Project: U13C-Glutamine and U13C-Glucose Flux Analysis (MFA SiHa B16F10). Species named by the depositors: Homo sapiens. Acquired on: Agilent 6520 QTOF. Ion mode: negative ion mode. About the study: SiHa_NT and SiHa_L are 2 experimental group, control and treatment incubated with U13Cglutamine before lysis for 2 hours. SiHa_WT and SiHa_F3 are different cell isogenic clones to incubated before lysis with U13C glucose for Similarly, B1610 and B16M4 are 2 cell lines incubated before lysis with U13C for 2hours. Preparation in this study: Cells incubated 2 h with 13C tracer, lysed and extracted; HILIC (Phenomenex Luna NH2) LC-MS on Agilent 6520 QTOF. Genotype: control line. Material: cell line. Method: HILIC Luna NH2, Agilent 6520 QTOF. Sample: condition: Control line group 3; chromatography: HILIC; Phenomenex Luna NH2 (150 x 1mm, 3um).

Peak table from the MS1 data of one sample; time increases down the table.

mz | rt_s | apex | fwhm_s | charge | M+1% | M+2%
267.147 | 1833 | 1.2e3 | 43 | - | - | -
771.572 | 1837 | 1.2e3 | 87 | - | - | -
209.067 | 1837 | 1.0e3 | 66 | - | - | -
134.972 | 1838 | 1.3e3 | 59 | - | - | -
138.938 | 1839 | 1.1e3 | 20 | - | - | -
822.585 | 1840 | 1.7e3 | 125 | - | - | -
318.149 | 1841 | 1.2e3 | 60 | - | - | -
291.098 | 1841 | 1.0e3 | 8 | - | - | -
361.185 | 1842 | 1.2e3 | 24 | - | - | -
770.568 | 1843 | 2.1e3 | 156 | - | - | -
465.154 | 1843 | 1.8e3 | 33 | - | - | -
176.929 | 1843 | 1.4e3 | 85 | - | - | -
195.030 | 1843 | 1.1e3 | 9 | - | - | -
871.669 | 1843 | 1.0e3 | 10 | - | - | -
275.106 | 1845 | 2.1e3 | 440 | - | - | -
326.030 | 1846 | 2.6e3 | 5 | - | - | -
329.093 | 1846 | 1.6e3 | 5 | - | - | -
214.913 | 1847 | 1.4e3 | 79 | - | - | -
194.936 | 1848 | 2.7e3 | 51 | - | - | -
210.924 | 1849 | 2.9e3 | 11 | - | - | -
635.211 | 1849 | 1.0e3 | 36 | - | - | -
334.143 | 1852 | 1.0e3 | 38 | - | - | -
120.038 | 1855 | 1.5e3 | 28 | - | - | -
753.559 | 1857 | 1.0e3 | 72 | - | - | -
327.027 | 1857 | 1.0e3 | 11 | - | - | -
326.034 | 1858 | 1.1e3 | 8 | - | - | -
771.572 | 1859 | 1.1e3 | 67 | - | - | -
872.650 | 1864 | 1.3e3 | 30 | 1 | 81 | -
274.878 | 1864 | 1.0e3 | 15 | - | - | -
352.856 | 1869 | 1.3e3 | 21 | - | - | -
345.089 | 1870 | 1.2e3 | 11 | - | - | -
337.898 | 1871 | 1.5e3 | 113 | - | - | -
289.062 | 1872 | 2.0e3 | 17 | - | - | -
150.934 | 1872 | 1.1e3 | 16 | - | - | -
143.107 | 1873 | 1.2e3 | 172 | - | - | -
176.982 | 1874 | 1.1e3 | 63 | - | - | -
356.993 | 1875 | 1.0e3 | 11 | - | - | -
253.020 | 1876 | 2.1e3 | 82 | - | - | -
443.130 | 1876 | 1.9e3 | 89 | - | - | -
635.207 | 1876 | 1.5e3 | 26 | - | - | -
519.108 | 1876 | 1.2e3 | 130 | - | - | -
293.890 | 1877 | 1.1e3 | 98 | - | - | -
234.922 | 1878 | 2.0e3 | 148 | - | - | -
138.939 | 1878 | 1.4e3 | 126 | - | - | -
409.239 | 1878 | 1.1e3 | 30 | - | - | -
285.098 | 1879 | 3.4e3 | 194 | - | - | -
334.142 | 1879 | 1.1e3 | 27 | - | - | -
463.323 | 1881 | 1.1e3 | 20 | - | - | -
701.518 | 1881 | 1.1e3 | 179 | - | - | -
439.113 | 1881 | 1.0e3 | 24 | - | - | -
209.934 | 1881 | 9.9e2 | 36 | - | - | -
406.159 | 1882 | 2.2e3 | 290 | - | - | -
442.135 | 1884 | 1.4e3 | 177 | - | - | -
289.059 | 1885 | 2.4e3 | 13 | - | - | -
792.549 | 1885 | 1.0e3 | 53 | 1 | 53 | -
194.937 | 1889 | 2.7e3 | 30 | - | - | -
177.041 | 1890 | 2.1e3 | 166 | - | - | -
174.059 | 1890 | 1.6e3 | 35 | - | - | -
882.589 | 1890 | 1.1e3 | 96 | - | - | -
272.103 | 1891 | 1.1e3 | 6 | - | - | -
635.211 | 1891 | 1.1e3 | 15 | - | - | -
270.886 | 1892 | 1.3e3 | 11 | - | - | -
370.868 | 1892 | 1.1e3 | 52 | - | - | -
193.054 | 1893 | 2.4e3 | 121 | - | - | -
326.029 | 1893 | 1.2e3 | 20 | - | - | -
850.610 | 1894 | 1.7e3 | 106 | 1 | 46 | -
253.020 | 1894 | 1.7e3 | 40 | - | - | -
327.024 | 1894 | 1.2e3 | 19 | - | - | -
727.532 | 1895 | 1.5e3 | 97 | - | - | -
389.308 | 1896 | 1.4e3 | 46 | 1 | 34 | -
249.027 | 1897 | 2.0e3 | 6 | - | - | -
874.633 | 1897 | 1.2e3 | 30 | - | - | -
120.038 | 1898 | 1.7e3 | 51 | - | - | -
874.623 | 1900 | 1.3e3 | 32 | 1 | 58 | -
306.074 | 1900 | 1.2e3 | 37 | - | - | -
465.151 | 1902 | 1.5e3 | 21 | - | - | -
325.027 | 1903 | 2.2e3 | 168 | - | - | -
338.895 | 1903 | 1.0e3 | 75 | - | - | -
332.267 | 1904 | 1.1e3 | 8 | - | - | -
254.906 | 1905 | 1.1e3 | 70 | - | - | -
211.078 | 1906 | 2.3e3 | 117 | - | - | -
267.146 | 1908 | 1.3e3 | 21 | - | - | -
456.830 | 1908 | 1.2e3 | 27 | - | - | -
261.056 | 1909 | 1.0e3 | 46 | - | - | -
157.123 | 1910 | 1.9e3 | 61 | - | - | -
465.157 | 1910 | 1.5e3 | 15 | - | - | -
249.030 | 1913 | 2.1e3 | 15 | - | - | -
519.110 | 1913 | 1.1e3 | 64 | 1 | 47 | -
209.067 | 1913 | 1.0e3 | 18 | - | - | -
263.105 | 1920 | 1.1e3 | 9 | - | - | -
748.528 | 1920 | 1.0e3 | 41 | - | - | -
635.213 | 1921 | 1.1e3 | 8 | - | - | -
874.630 | 1922 | 1.3e3 | 19 | - | - | -
263.007 | 1923 | 3.6e3 | 107 | - | - | -
443.132 | 1923 | 1.8e3 | 69 | - | - | -
326.031 | 1924 | 1.5e3 | 29 | - | - | -
272.101 | 1924 | 1.1e3 | 36 | - | - | -
729.561 | 1926 | 2.8e3 | 108 | 1 | 43 | 26
465.154 | 1928 | 1.5e3 | 8 | - | - | -
174.059 | 1930 | 1.4e3 | 36 | - | - | -
334.144 | 1930 | 1.1e3 | 40 | - | - | -
306.073 | 1930 | 1.1e3 | 48 | - | - | -
210.926 | 1931 | 3.4e3 | 228 | - | - | -
253.018 | 1931 | 1.4e3 | 7 | - | - | -
793.550 | 1931 | 1.1e3 | 55 | 1 | 58 | -
439.112 | 1931 | 1.0e3 | 50 | - | - | -
792.545 | 1934 | 2.0e3 | 56 | - | - | -
209.066 | 1936 | 1.1e3 | 22 | - | - | -
274.055 | 1936 | 1.0e3 | 40 | - | - | -
249.029 | 1937 | 2.5e3 | 41 | - | - | -
790.558 | 1939 | 1.9e3 | 45 | - | - | -
214.915 | 1940 | 1.0e3 | 22 | - | - | -
318.148 | 1941 | 1.1e3 | 46 | - | - | -
465.161 | 1942 | 1.7e3 | 8 | - | - | -
176.929 | 1942 | 1.1e3 | 84 | - | - | -
635.208 | 1943 | 1.4e3 | 32 | - | - | -
211.077 | 1945 | 2.1e3 | 30 | - | - | -
285.098 | 1949 | 3.9e3 | 78 | - | - | -
235.182 | 1949 | 1.5e3 | 9 | - | - | -
270.882 | 1949 | 1.4e3 | 50 | - | - | -
194.937 | 1950 | 2.5e3 | 30 | - | - | -
345.090 | 1950 | 1.1e3 | 32 | - | - | -
274.052 | 1950 | 1.0e3 | 34 | - | - | -
253.020 | 1952 | 1.5e3 | 39 | - | - | -
254.906 | 1952 | 1.0e3 | 53 | - | - | -
192.902 | 1953 | 1.3e3 | 80 | - | - | -
364.890 | 1953 | 1.0e3 | 10 | - | - | -
635.203 | 1955 | 1.1e3 | 6 | - | - | -
176.981 | 1957 | 1.1e3 | 30 | - | - | -
816.575 | 1958 | 1.1e3 | 60 | - | - | -
249.031 | 1960 | 2.1e3 | 7 | - | - | -
261.057 | 1961 | 1.3e3 | 50 | - | - | -
1176.240 | 1962 | 2.0e3 | 4 | - | - | -
326.031 | 1962 | 1.5e3 | 29 | - | - | -
691.974 | 1962 | 1.5e3 | 10 | - | - | -
958.975 | 1962 | 1.2e3 | 11 | - | - | -
211.079 | 1965 | 1.9e3 | 17 | - | - | -
270.882 | 1968 | 1.5e3 | 82 | - | - | -
819.583 | 1968 | 1.2e3 | 61 | - | - | -
192.068 | 1969 | 1.3e3 | 21 | - | - | -
233.046 | 1970 | 2.3e3 | 228 | - | - | -
327.025 | 1970 | 1.4e3 | 67 | - | - | -
822.584 | 1970 | 1.0e3 | 65 | - | - | -
253.017 | 1973 | 1.1e3 | 4 | - | - | -
285.096 | 1975 | 3.5e3 | 23 | - | - | -
194.935 | 1977 | 2.3e3 | 16 | - | - | -
754.572 | 1977 | 1.5e3 | 136 | - | - | -
874.627 | 1977 | 1.0e3 | 67 | - | - | -
211.077 | 1978 | 1.9e3 | 52 | - | - | -
249.030 | 1979 | 2.5e3 | 25 | - | - | -
253.019 | 1979 | 1.5e3 | 105 | - | - | -
266.151 | 1980 | 1.8e3 | 87 | - | - | -
716.527 | 1981 | 1.2e3 | 50 | 1 | 50 | -
249.027 | 1982 | 2.2e3 | 13 | - | - | -
465.163 | 1986 | 1.6e3 | 11 | - | - | -
291.097 | 1986 | 1.1e3 | 12 | - | - | -
338.896 | 1986 | 1.1e3 | 33 | - | - | -
138.940 | 1989 | 1.0e3 | 23 | - | - | -
234.923 | 1990 | 1.7e3 | 14 | - | - | -
409.238 | 1990 | 1.0e3 | 18 | - | - | -
337.900 | 1994 | 1.4e3 | 14 | - | - | -
367.240 | 1998 | 1.1e3 | 8 | - | - | -
364.889 | 1999 | 1.0e3 | 64 | - | - | -
465.163 | 2000 | 1.6e3 | 8 | - | - | -
352.857 | 2000 | 1.2e3 | 22 | - | - | -
235.181 | 2001 | 1.7e3 | 94 | - | - | -
258.921 | 2002 | 2.0e3 | 83 | - | - | -
442.131 | 2004 | 1.1e3 | 11 | - | - | -
465.155 | 2006 | 1.4e3 | 19 | - | - | -
138.940 | 2006 | 1.1e3 | 60 | - | - | -
274.053 | 2007 | 1.1e3 | 43 | - | - | -
742.538 | 2008 | 1.4e3 | 54 | - | - | -
150.937 | 2008 | 1.1e3 | 40 | - | - | -
249.033 | 2009 | 2.2e3 | 9 | - | - | -
234.924 | 2010 | 1.6e3 | 15 | - | - | -
325.029 | 2016 | 2.2e3 | 47 | - | - | -
326.030 | 2016 | 1.8e3 | 70 | - | - | -
474.845 | 2018 | 1.2e3 | 16 | - | - | -
327.024 | 2018 | 1.1e3 | 21 | - | - | -
352.855 | 2018 | 1.1e3 | 49 | - | - | -
339.033 | 2018 | 1.0e3 | 56 | - | - | -
367.245 | 2019 | 1.2e3 | 13 | - | - | -
318.146 | 2019 | 1.1e3 | 20 | - | - | -
171.138 | 2019 | 1.0e3 | 60 | - | - | -
249.032 | 2020 | 2.1e3 | 10 | - | - | -
234.922 | 2022 | 1.5e3 | 37 | - | - | -
120.036 | 2022 | 1.4e3 | 38 | - | - | -
227.201 | 2022 | 1.4e3 | 17 | - | - | -
176.982 | 2025 | 1.3e3 | 32 | - | - | -
364.888 | 2026 | 1.0e3 | 62 | - | - | -
176.930 | 2027 | 1.0e3 | 7 | - | - | -
249.028 | 2029 | 2.3e3 | 39 | - | - | -
465.161 | 2029 | 1.5e3 | 25 | - | - | -
335.902 | 2029 | 1.0e3 | 57 | - | - | -
258.921 | 2030 | 2.1e3 | 25 | - | - | -
194.937 | 2031 | 2.6e3 | 68 | - | - | -
209.068 | 2031 | 1.1e3 | 98 | - | - | -
192.069 | 2033 | 1.1e3 | 62 | - | - | -
958.972 | 2043 | 1.0e3 | 40 | - | - | -
327.029 | 2043 | 9.9e2 | 5 | - | - | -
291.103 | 2045 | 1.0e3 | 11 | - | - | -
186.971 | 2047 | 1.2e3 | 13 | - | - | -
820.584 | 2048 | 1.7e3 | 9 | - | - | -
150.937 | 2048 | 1.1e3 | 24 | - | - | -
272.101 | 2049 | 1.2e3 | 12 | - | - | -
409.242 | 2050 | 1.0e3 | 24 | - | - | -
327.026 | 2051 | 1.2e3 | 7 | - | - | -
306.073 | 2051 | 1.0e3 | 79 | - | - | -
209.067 | 2053 | 1.0e3 | 21 | - | - | -
326.031 | 2054 | 3.5e3 | 4 | - | - | -
435.082 | 2054 | 2.4e3 | 5 | - | - | -
329.091 | 2054 | 1.4e3 | 9 | - | - | -
442.139 | 2055 | 1.2e3 | 11 | - | - | -
177.039 | 2058 | 2.3e3 | 15 | - | - | -
270.881 | 2058 | 1.5e3 | 33 | - | - | -
327.021 | 2058 | 1.2e3 | 9 | - | - | -
982.999 | 2059 | 3.5e3 | 5 | - | - | -
261.058 | 2059 | 2.1e3 | 11 | - | - | -
1176.233 | 2059 | 1.7e3 | 6 | - | - | -
275.106 | 2065 | 1.8e3 | 26 | - | - | -
325.030 | 2066 | 1.8e3 | 17 | - | - | -
194.937 | 2067 | 2.4e3 | 39 | - | - | -
249.028 | 2070 | 2.2e3 | 16 | - | - | -
327.025 | 2070 | 1.0e3 | 18 | - | - | -
138.939 | 2074 | 1.0e3 | 17 | - | - | -
465.160 | 2075 | 1.7e3 | 10 | - | - | -
599.228 | 2079 | 1.2e3 | 13 | - | - | -
345.093 | 2079 | 1.1e3 | 7 | - | - | -
209.068 | 2079 | 1.1e3 | 32 | - | - | -
288.911 | 2080 | 1.5e3 | 7 | - | - | -
235.181 | 2083 | 1.5e3 | 31 | - | - | -
274.052 | 2083 | 1.0e3 | 37 | - | - | -
289.057 | 2084 | 2.1e3 | 10 | - | - | -
227.200 | 2084 | 1.3e3 | 9 | - | - | -
821.582 | 2085 | 1.6e3 | 55 | - | - | -
345.091 | 2093 | 1.0e3 | 10 | - | - | -
